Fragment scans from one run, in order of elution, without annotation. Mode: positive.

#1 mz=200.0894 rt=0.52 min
124.037;7
126.053;7
135.116;8
141.039;8
141.959;8
155.973;10
169.221;10
171.085;6
176.969;10
200.092;100

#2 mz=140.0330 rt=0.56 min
95.973;5
113.981;7
114.088;12
117.945;11
123.048;13
133.957;8
140.034;100

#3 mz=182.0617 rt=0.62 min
113.966;16
123.043;14
136.072;25
137.076;12
141.061;11
141.957;25
159.968;100
165.055;21
167.042;20
177.977;40

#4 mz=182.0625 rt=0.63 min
97.970;30
113.965;28
122.955;16
125.964;17
136.074;24
141.959;68
159.964;100
165.047;57
165.078;21
167.043;31

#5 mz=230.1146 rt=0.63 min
101.025;9
149.085;10
166.090;9
167.042;9
169.089;10
184.996;9
200.104;9
201.104;9
224.998;11
230.113;100

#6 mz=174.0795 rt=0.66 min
77.035;12
129.020;10
132.002;9
133.930;12
154.940;8
157.093;9
169.035;9
174.081;100

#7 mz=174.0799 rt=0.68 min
84.957;15
85.922;15
104.071;16
106.030;19
112.028;18
122.018;13
131.932;13
133.986;21
150.012;14
174.081;100

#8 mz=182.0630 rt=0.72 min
95.976;16
97.967;18
113.964;31
140.952;13
141.957;17
155.056;12
159.968;100
165.043;14
167.042;15
177.975;13

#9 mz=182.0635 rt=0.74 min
97.967;14
113.964;8
131.975;16
141.957;26
159.965;11
164.054;8
165.038;8
167.046;11
177.983;7
182.067;100

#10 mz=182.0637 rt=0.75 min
111.042;6
113.964;9
125.960;9
131.980;9
140.048;8
141.959;25
159.967;47
165.039;6
177.971;14
182.067;100

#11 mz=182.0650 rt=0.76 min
97.969;9
113.964;13
122.021;4
141.957;6
159.967;16
165.039;8
167.045;5
168.089;8
177.977;5
182.065;100

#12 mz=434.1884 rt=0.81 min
146.017;6
164.070;6
169.097;6
323.150;6
325.959;6
362.862;7
375.144;8
392.185;7
416.179;11
434.190;100

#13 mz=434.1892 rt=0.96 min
127.086;8
129.139;7
169.095;12
257.195;10
323.154;5
325.148;5
374.169;8
416.184;6
417.195;6
434.190;100

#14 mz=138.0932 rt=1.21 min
78.950;7
121.066;5
125.964;8
136.050;10
138.090;100

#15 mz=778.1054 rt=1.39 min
157.050;13
157.084;100
158.080;10
295.093;6
482.796;7
530.928;6
539.695;7
597.378;8
672.493;7
756.969;11

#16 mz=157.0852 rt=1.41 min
97.063;6
124.999;20
147.054;9
157.082;100

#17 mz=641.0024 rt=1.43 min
174.043;25
246.997;22
267.947;32
287.881;24
480.946;22
540.007;23
583.227;26
593.558;29
602.034;35
641.008;100

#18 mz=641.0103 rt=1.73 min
328.042;55
362.254;57
378.004;52
393.962;52
409.079;52
439.976;61
451.650;52
513.801;59
566.187;59
602.026;100

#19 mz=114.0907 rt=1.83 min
90.948;23
114.090;100

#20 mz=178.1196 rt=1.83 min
91.056;14
119.049;44
130.082;4
143.984;6
161.015;6
167.029;7
167.064;7
178.122;100

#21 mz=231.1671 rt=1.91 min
86.097;100
89.007;9
132.071;9
165.941;8
167.086;11
171.003;10
171.044;8
175.013;8
177.044;9
223.053;9

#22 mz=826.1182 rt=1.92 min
188.072;26
205.098;29
227.195;5
265.122;6
329.965;5
415.980;6
540.000;10
622.028;100
623.036;22
684.984;8

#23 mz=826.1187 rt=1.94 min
188.070;34
205.096;47
267.937;5
413.996;4
540.007;9
609.536;4
622.030;100
622.454;4
623.031;13
624.035;4

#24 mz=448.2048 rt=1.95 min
98.096;7
147.061;7
214.102;8
218.092;9
227.089;8
261.052;7
273.093;13
339.179;7
428.366;8
448.203;100

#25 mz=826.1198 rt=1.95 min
146.058;7
188.069;21
205.096;27
205.959;4
249.060;3
329.955;4
477.993;5
622.030;100
623.029;10
705.967;4

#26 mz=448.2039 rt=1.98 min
183.036;8
208.106;13
215.085;10
229.097;8
244.093;10
317.070;9
336.159;12
354.115;8
392.166;9
448.203;100

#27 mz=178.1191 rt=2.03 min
91.058;5
119.047;19
151.032;6
155.026;5
178.122;100

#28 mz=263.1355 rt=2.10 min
167.071;5
188.104;5
209.071;5
220.064;4
225.098;6
228.115;5
244.152;7
247.093;5
261.132;100
263.134;33

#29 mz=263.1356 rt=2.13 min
83.058;3
87.047;3
131.068;3
193.984;2
244.129;5
245.088;2
250.079;3
256.922;3
261.129;100
263.136;29

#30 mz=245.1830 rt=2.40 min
86.098;100
87.101;12
101.064;4
104.053;3
129.104;4
130.083;2
132.103;9
152.018;3
198.123;2
227.129;4

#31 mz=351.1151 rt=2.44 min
84.048;11
184.083;10
222.090;10
228.995;12
249.068;11
284.031;10
332.093;12
349.140;37
349.184;100
351.118;73

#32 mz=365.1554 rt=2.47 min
167.037;3
214.083;3
225.148;2
262.174;3
266.130;3
340.903;2
346.171;2
347.664;2
363.164;86
365.156;100

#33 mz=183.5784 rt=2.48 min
97.971;40
113.039;28
121.033;24
139.051;49
141.956;27
159.973;49
161.063;100
161.103;25
174.071;23
181.031;31

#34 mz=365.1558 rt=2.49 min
305.157;5
363.162;100
365.159;16

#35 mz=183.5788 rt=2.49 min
118.028;14
126.044;19
135.045;15
139.049;39
141.954;29
148.059;15
159.969;100
161.068;23
162.050;18
181.041;16

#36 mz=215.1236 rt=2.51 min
123.083;8
141.003;6
154.063;5
154.093;9
183.089;4
188.070;8
199.100;10
206.073;5
215.124;100

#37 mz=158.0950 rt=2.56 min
101.030;5
106.989;6
117.059;4
125.005;6
142.063;4
143.072;30
144.072;4
152.981;5
153.956;4
158.096;100

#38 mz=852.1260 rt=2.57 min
130.066;7
158.096;31
188.068;9
214.085;12
215.084;9
231.111;100
607.034;6
622.025;43
623.037;9
718.609;5

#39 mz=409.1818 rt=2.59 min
81.071;3
98.025;2
155.086;2
210.014;3
251.077;4
278.116;3
314.045;3
349.191;4
407.188;42
409.184;100

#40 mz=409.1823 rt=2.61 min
241.036;2
349.182;10
371.091;3
407.188;100
409.183;50

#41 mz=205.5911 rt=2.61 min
139.050;66
148.061;29
149.120;16
155.030;17
161.072;92
169.017;19
174.069;24
183.078;100
187.024;18
194.064;22

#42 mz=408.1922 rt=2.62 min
166.924;2
204.090;2
327.140;2
349.183;47
350.187;5
371.078;2
408.192;100

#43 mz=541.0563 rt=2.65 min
156.011;37
157.013;4
158.010;3
270.989;3
271.031;100
272.032;17
273.025;6

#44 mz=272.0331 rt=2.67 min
92.050;17
108.044;17
116.027;4
156.011;100
157.015;7
158.009;6
272.034;5

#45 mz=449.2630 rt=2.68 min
161.102;9
213.020;8
236.127;100
236.173;8
254.133;19
290.362;10
331.182;8
400.991;9
415.233;8
420.710;11

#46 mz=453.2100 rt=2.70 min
83.049;3
183.117;3
193.111;3
256.085;3
338.951;3
370.058;3
405.227;3
439.183;3
451.211;30
453.211;100

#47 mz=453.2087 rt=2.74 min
393.211;11
451.214;100
453.214;8

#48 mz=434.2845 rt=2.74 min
89.061;42
133.085;33
134.089;5
177.111;18
221.140;6
327.198;5
415.253;100
416.257;21
417.258;4
432.279;35

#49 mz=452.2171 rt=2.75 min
111.907;3
164.067;3
259.087;3
259.255;3
292.163;3
393.167;5
393.210;55
394.215;8
418.110;3
452.218;100

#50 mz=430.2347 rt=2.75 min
89.063;26
103.040;30
133.084;97
163.092;12
177.110;28
242.000;10
265.170;10
283.168;11
373.114;13
415.253;100

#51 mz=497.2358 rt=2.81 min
137.057;2
146.057;2
187.110;3
255.065;3
280.155;3
382.236;3
462.185;3
480.348;3
495.241;41
497.234;100

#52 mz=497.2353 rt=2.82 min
173.092;2
219.134;3
393.213;2
437.233;7
438.234;4
495.241;100
497.234;60

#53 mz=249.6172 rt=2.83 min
145.015;48
161.064;36
174.072;22
183.080;42
189.042;30
203.014;22
205.088;26
207.054;76
227.102;100
236.019;22

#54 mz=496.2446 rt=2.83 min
319.131;3
437.233;50
438.237;8
478.109;3
496.244;100

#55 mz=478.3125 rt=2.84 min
89.060;54
90.062;4
133.085;52
134.088;5
177.111;22
221.137;12
459.281;100
460.281;31
461.283;8
476.305;64

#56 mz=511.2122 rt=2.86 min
202.090;8
271.148;8
310.077;9
330.188;9
357.146;8
369.184;8
393.204;11
509.162;16
509.221;100
511.213;34

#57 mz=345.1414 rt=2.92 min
165.074;3
187.141;4
204.061;12
206.043;4
207.050;4
233.162;3
285.030;3
301.147;3
343.092;3
345.141;100

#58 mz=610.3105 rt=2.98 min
89.060;50
130.050;33
302.069;39
312.090;32
372.124;34
400.237;38
499.118;30
585.172;29
589.058;40
610.315;100

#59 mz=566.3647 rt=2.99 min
89.060;27
133.086;34
177.111;15
221.136;4
265.163;3
547.332;67
548.334;20
549.338;4
564.359;100
566.365;7

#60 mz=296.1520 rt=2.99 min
141.069;11
149.063;11
196.083;11
197.086;10
207.093;11
257.105;11
271.053;10
294.071;11
294.152;25
296.149;100

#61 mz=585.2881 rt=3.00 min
212.095;4
246.055;3
312.055;3
525.287;24
526.285;4
535.260;3
558.012;4
583.224;9
583.297;100
585.293;75

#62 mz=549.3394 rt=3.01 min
87.044;9
89.061;80
133.085;98
177.110;66
221.137;23
283.175;8
309.187;8
353.229;7
503.305;7
547.334;100

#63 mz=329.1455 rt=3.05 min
115.053;8
120.049;7
128.071;7
149.084;8
227.901;7
240.051;8
265.096;9
293.154;7
327.174;9
329.149;100

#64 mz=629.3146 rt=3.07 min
220.890;3
283.128;3
355.816;3
388.123;3
393.184;3
394.219;3
416.013;3
606.259;3
627.320;28
629.315;100

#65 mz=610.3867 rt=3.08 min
87.044;3
89.061;30
133.085;30
175.096;3
177.110;14
591.357;35
592.363;17
593.361;3
608.385;100
610.392;7

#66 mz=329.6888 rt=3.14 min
89.060;100
133.089;43
144.078;72
166.092;40
177.109;29
188.101;25
210.110;20
221.137;27
242.284;21
309.199;20

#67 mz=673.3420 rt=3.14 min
270.276;5
308.120;4
539.282;4
554.282;5
554.963;4
599.210;5
613.338;4
671.240;5
671.345;75
673.343;100

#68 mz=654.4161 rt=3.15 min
87.044;4
89.060;23
133.085;24
134.087;3
177.110;8
635.385;27
636.391;7
652.332;3
652.410;100
654.417;11

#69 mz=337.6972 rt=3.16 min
89.061;25
103.036;9
126.092;13
133.086;14
136.075;11
144.077;21
164.070;32
166.089;17
182.081;100
232.127;10

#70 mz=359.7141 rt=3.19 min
89.060;100
133.087;71
144.075;41
166.089;65
177.112;54
188.101;57
210.118;30
221.138;35
254.142;36
351.201;74

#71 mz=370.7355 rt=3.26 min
80.056;14
89.060;100
124.081;20
133.085;44
144.078;13
155.099;14
166.090;15
177.111;67
199.123;12
221.136;15

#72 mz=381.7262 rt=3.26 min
89.061;100
133.087;47
144.078;27
166.091;38
177.111;42
188.105;26
207.053;24
210.115;35
359.184;18
373.216;47

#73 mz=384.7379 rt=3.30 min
80.056;16
89.060;100
102.070;23
124.081;22
133.086;93
146.095;13
155.099;31
168.105;9
177.112;57
199.125;14

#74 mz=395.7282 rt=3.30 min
89.061;82
133.085;58
134.087;15
144.078;74
166.089;100
175.094;14
177.113;50
188.103;63
210.116;18
265.164;16

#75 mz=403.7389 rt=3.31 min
89.059;80
133.085;58
144.075;31
166.090;70
177.109;27
188.102;36
210.117;26
232.128;34
254.145;28
395.228;100

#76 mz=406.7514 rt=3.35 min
80.057;16
89.061;76
102.068;25
124.081;15
133.085;100
146.095;19
155.098;25
177.113;41
199.124;17
221.138;14

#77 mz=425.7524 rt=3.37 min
89.060;82
103.040;35
133.085;100
166.089;41
188.105;29
210.113;22
232.123;28
243.153;22
254.140;21
417.240;62

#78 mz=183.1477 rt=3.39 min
97.969;6
119.083;12
129.045;10
131.973;11
136.077;6
138.063;11
156.138;100
159.969;9
165.092;10
183.150;31

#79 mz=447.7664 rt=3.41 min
89.062;87
133.085;100
144.076;40
166.088;24
177.113;49
210.113;30
221.137;24
251.080;14
254.143;25
439.253;35

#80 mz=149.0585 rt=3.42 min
94.067;6
103.957;7
105.032;11
106.033;5
113.969;6
131.045;6
132.002;6
149.058;100

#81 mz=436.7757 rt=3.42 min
87.042;16
89.061;73
103.041;19
133.087;100
155.101;25
166.087;22
177.111;78
188.104;18
199.126;19
221.139;17

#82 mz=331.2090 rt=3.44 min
123.077;2
170.997;2
193.097;3
210.091;3
211.086;2
255.111;3
301.119;10
306.000;2
329.194;19
331.209;100

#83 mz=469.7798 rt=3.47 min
89.061;100
103.039;37
133.087;92
166.089;33
177.110;61
188.103;61
232.129;42
275.133;39
461.263;78
461.774;37

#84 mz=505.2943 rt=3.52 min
89.060;88
133.086;100
144.075;14
166.089;24
177.114;48
188.104;26
199.126;13
210.115;16
221.139;33
232.129;17

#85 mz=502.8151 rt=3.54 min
89.060;100
133.085;93
155.100;17
166.091;24
177.111;59
188.100;14
210.117;14
221.136;48
243.153;24
501.262;38

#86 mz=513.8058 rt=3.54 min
89.060;68
133.085;92
134.088;22
144.079;31
177.110;39
210.114;25
232.126;29
298.166;29
505.295;100
505.801;35

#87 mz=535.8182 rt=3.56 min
89.061;73
133.085;83
166.089;24
177.114;48
210.116;34
232.130;45
527.308;100
527.810;57
528.315;23
535.819;84

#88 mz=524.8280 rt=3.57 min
89.061;100
133.085;71
144.077;24
155.098;20
177.111;58
188.102;12
210.115;14
221.137;19
232.130;12
523.274;53

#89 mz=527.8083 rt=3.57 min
89.060;100
133.085;99
144.077;38
166.091;35
177.112;76
188.102;42
199.127;17
210.116;36
232.129;29
254.141;23

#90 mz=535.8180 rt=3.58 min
89.061;73
133.086;77
177.112;67
188.104;70
193.050;80
237.072;38
525.329;37
527.307;100
527.808;50
535.820;71

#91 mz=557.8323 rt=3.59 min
89.061;100
133.085;95
177.113;47
221.138;41
254.144;33
546.851;31
547.352;24
549.323;79
549.817;45
557.833;94

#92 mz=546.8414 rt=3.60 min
89.061;89
133.086;100
144.076;25
166.088;29
177.112;45
188.102;26
221.135;45
232.131;21
265.163;12
545.286;69

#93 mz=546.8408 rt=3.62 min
89.061;63
102.072;11
103.038;14
133.085;100
146.094;13
155.101;28
177.113;60
221.134;20
243.151;15
545.285;20

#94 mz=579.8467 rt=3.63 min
89.060;62
133.086;100
177.112;45
193.049;32
210.114;38
563.269;28
568.852;25
569.352;31
571.331;47
579.842;90

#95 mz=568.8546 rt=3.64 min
89.061;100
133.085;93
166.087;23
177.111;72
188.102;18
210.116;36
221.137;37
254.138;22
265.162;27
567.301;44

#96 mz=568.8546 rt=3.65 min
89.061;100
102.069;16
124.082;19
133.085;49
155.099;24
166.090;12
177.110;46
199.126;19
221.137;35
567.306;34

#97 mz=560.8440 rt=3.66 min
87.046;18
89.061;86
133.085;80
146.094;16
155.101;24
177.112;100
199.126;28
221.139;22
243.151;56
283.172;15

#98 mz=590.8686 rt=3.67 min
89.061;92
133.086;100
144.078;20
177.111;54
199.128;14
210.116;18
221.136;25
232.131;17
589.315;39
590.867;14

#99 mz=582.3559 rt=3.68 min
89.061;80
131.069;13
133.086;100
155.098;39
175.096;11
177.113;78
199.127;36
221.139;63
243.152;24
265.163;25

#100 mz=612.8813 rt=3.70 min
89.060;100
133.085;100
177.109;49
221.137;33
232.131;17
265.161;20
359.162;22
467.239;18
611.329;78
612.883;25

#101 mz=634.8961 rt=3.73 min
89.061;85
133.087;100
134.089;15
177.112;33
295.694;14
509.222;15
626.883;14
632.372;13
633.336;49
634.903;12

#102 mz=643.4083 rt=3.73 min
89.060;100
133.087;66
177.110;35
188.102;36
221.138;52
298.173;30
634.885;37
637.372;67
638.372;35
643.407;57

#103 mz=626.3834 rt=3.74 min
89.061;10
133.086;13
155.099;7
177.111;11
221.138;7
243.151;6
541.008;6
622.024;5
623.031;100
624.034;29

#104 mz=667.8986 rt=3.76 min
89.060;86
133.087;74
144.078;21
193.048;22
237.074;19
656.915;34
659.389;38
665.424;34
665.923;34
667.901;100

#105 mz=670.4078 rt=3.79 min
89.061;85
131.072;17
133.085;100
144.078;20
155.097;18
177.110;55
199.127;20
221.142;49
265.163;26
667.898;33

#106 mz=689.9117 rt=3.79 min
89.060;27
133.085;30
144.077;15
177.113;21
679.432;12
681.400;22
682.415;16
687.435;39
687.935;31
689.914;100

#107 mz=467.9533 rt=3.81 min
89.060;82
102.068;24
124.081;28
133.084;100
144.076;24
146.093;22
166.088;37
177.113;43
215.128;36
221.133;33

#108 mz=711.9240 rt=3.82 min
89.061;58
133.085;49
177.111;32
237.072;21
298.175;21
695.339;23
701.931;38
703.412;33
709.448;46
711.917;100

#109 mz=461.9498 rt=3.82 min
80.055;28
89.061;100
102.066;25
124.081;39
133.087;91
146.095;23
155.099;48
177.111;48
199.119;22
221.132;17

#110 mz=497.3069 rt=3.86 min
89.061;100
124.082;41
133.084;97
146.094;28
155.098;43
166.087;42
177.112;59
188.104;22
215.126;38
221.138;41

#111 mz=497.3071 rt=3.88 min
89.060;81
102.068;30
124.081;51
131.073;24
133.085;100
166.093;23
177.109;67
199.123;24
215.129;31
221.139;31

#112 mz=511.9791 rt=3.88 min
89.061;100
133.085;90
144.078;18
155.099;30
177.112;62
188.104;47
199.123;25
215.128;27
221.139;25
232.125;20

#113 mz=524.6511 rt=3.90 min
80.056;19
89.059;95
102.068;17
117.088;17
133.086;100
134.092;15
144.078;31
166.089;20
177.114;54
254.140;16

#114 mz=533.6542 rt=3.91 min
89.061;88
124.078;36
133.083;100
177.111;61
188.104;24
210.118;23
221.134;45
232.128;43
243.144;21
254.142;22

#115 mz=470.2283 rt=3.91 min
110.071;15
156.077;14
166.047;8
199.121;7
345.142;100
346.144;15
422.297;13
468.264;10
468.308;54
470.227;21

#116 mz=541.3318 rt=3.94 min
87.046;25
89.061;100
102.067;20
133.086;62
134.089;26
146.090;19
166.091;24
168.107;21
177.111;68
236.130;18

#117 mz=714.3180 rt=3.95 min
177.110;8
273.156;6
274.160;6
299.069;21
384.189;10
466.160;9
467.175;6
590.238;6
711.413;10
714.318;100

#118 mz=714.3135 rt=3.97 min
191.079;12
275.138;7
299.069;21
384.198;6
386.213;8
448.150;8
466.162;20
696.301;6
712.374;6
714.316;100

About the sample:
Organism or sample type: Homo sapiens
Mass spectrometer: maXis
Study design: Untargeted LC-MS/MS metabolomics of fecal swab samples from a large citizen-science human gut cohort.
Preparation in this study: Dry fecal swabs extracted in 90% ethanol, resuspended in 50% methanol; reverse-phase C18 LC, positive electrospray, qTOF (maXis).
Sample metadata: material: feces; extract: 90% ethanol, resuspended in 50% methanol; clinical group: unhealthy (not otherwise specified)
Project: AmericanGut3K dataset
Keywords: Fecal
MassIVE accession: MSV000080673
